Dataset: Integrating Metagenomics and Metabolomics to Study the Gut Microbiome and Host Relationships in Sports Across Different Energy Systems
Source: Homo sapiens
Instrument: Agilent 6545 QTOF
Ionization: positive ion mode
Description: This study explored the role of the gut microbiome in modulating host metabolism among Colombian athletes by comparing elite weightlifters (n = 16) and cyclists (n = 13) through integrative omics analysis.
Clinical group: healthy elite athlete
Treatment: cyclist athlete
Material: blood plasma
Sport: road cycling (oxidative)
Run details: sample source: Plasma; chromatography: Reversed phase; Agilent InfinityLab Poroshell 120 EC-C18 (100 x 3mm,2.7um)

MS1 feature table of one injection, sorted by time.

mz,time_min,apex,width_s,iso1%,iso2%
880.479,13.15,2.7e3,14,-,-
756.606,13.15,1.8e3,14,-,-
165.091,13.15,1.7e3,11,-,-
323.277,13.15,1.6e3,8,-,-
889.527,13.15,1.3e3,25,-,-
725.557,13.15,1.3e3,27,-,-
770.565,13.15,1.3e3,12,-,-
121.073,13.15,1.3e3,8,-,-
485.350,13.17,4.0e3,9,43,-
414.322,13.17,2.4e3,9,-,-
247.206,13.17,1.7e3,42,-,-
315.181,13.17,1.4e3,7,-,-
834.240,13.17,1.4e3,36,-,-
458.348,13.18,9.0e3,7,36,-
512.416,13.18,6.1e3,6,33,-
820.526,13.18,5.5e3,21,-,-
441.322,13.18,4.4e3,6,24,-
397.295,13.18,3.3e3,6,-,-
768.549,13.18,2.6e3,10,-,-
517.372,13.18,1.6e3,4,-,-
271.154,13.18,1.4e3,14,-,-
551.356,13.20,1.6e3,8,-,-
550.830,13.21,8.8e3,6,73,-
125.000,13.21,7.4e3,6,-,-
580.292,13.21,7.3e3,6,49,45
869.374,13.21,6.5e3,7,46,-
1070.218,13.21,5.8e3,4,-,-
797.038,13.21,5.5e3,6,108,-
627.472,13.21,5.2e3,4,-,-
314.030,13.21,5.0e3,6,-,-
258.110,13.21,4.6e3,6,-,-
543.345,13.21,4.5e3,6,85,-
553.831,13.21,4.4e3,6,90,-
608.324,13.21,3.0e3,7,-,-
1091.700,13.21,2.6e3,7,-,-
843.989,13.21,1.8e3,5,86,-
166.063,13.21,1.8e3,5,-,-
814.570,13.21,1.7e3,12,-,-
680.215,13.21,1.6e3,8,-,-
621.295,13.21,1.3e3,4,-,-
552.877,13.21,1.3e3,4,-,-
626.297,13.23,8.8e3,8,41,44
623.291,13.23,8.3e3,7,45,-
812.513,13.23,7.2e3,5,102,-
550.388,13.23,5.3e3,6,38,-
535.356,13.23,5.2e3,6,61,-
641.451,13.23,4.1e3,6,-,-
808.032,13.23,3.8e3,6,46,-
536.357,13.23,3.7e3,5,-,-
825.004,13.23,3.4e3,4,103,-
805.028,13.23,3.3e3,4,-,-
566.340,13.23,3.0e3,8,56,45
1066.708,13.23,2.4e3,4,-,-
864.974,13.23,2.1e3,4,65,-
863.977,13.23,2.0e3,4,-,-
316.025,13.23,2.0e3,6,-,-
823.503,13.23,1.8e3,4,-,-
931.112,13.23,1.6e3,5,-,-
842.477,13.23,1.4e3,4,-,-
487.281,13.25,7.7e3,8,25,-
104.127,13.25,4.9e3,7,-,-
606.287,13.25,3.8e3,9,56,28
592.347,13.25,2.8e3,10,45,-
616.268,13.25,2.5e3,7,-,-
798.594,13.25,1.3e3,29,-,-
618.263,13.25,1.3e3,9,-,-
681.429,13.26,2.2e3,8,75,-
614.341,13.26,2.0e3,3,-,-
927.134,13.26,1.6e3,6,70,-
833.348,13.26,1.3e3,8,-,-
942.615,13.26,1.3e3,4,155,-
556.443,13.28,6.5e3,8,37,-
787.660,13.28,2.9e3,6,46,-
662.253,13.28,2.4e3,10,53,-
891.356,13.28,1.7e3,9,-,-
613.261,13.28,1.7e3,10,-,-
810.654,13.30,2.7e3,19,-,-
592.470,13.31,2.7e3,45,52,-
796.584,13.31,2.6e3,9,-,-
889.528,13.31,1.6e3,45,-,-
820.619,13.31,1.5e3,4,-,-
600.469,13.33,6.9e3,6,36,-
552.402,13.33,2.1e3,4,-,-
680.427,13.33,1.8e3,7,-,-
101.060,13.33,1.6e3,9,-,-
121.072,13.33,1.6e3,6,-,-
835.660,13.33,1.2e3,20,-,-
644.495,13.35,4.8e3,12,49,-
486.380,13.35,4.1e3,5,-,-
886.499,13.35,1.4e3,11,-,-
536.376,13.35,1.3e3,4,-,-
724.452,13.36,1.9e3,5,-,-
805.611,13.36,1.3e3,10,-,-
688.523,13.38,4.0e3,7,-,-
511.322,13.38,2.0e3,21,-,-
285.243,13.40,2.7e3,4,-,-
105.034,13.40,2.0e3,63,-,-
820.597,13.40,1.9e3,22,63,-
621.498,13.40,1.5e3,10,-,-
747.609,13.40,1.3e3,13,-,-
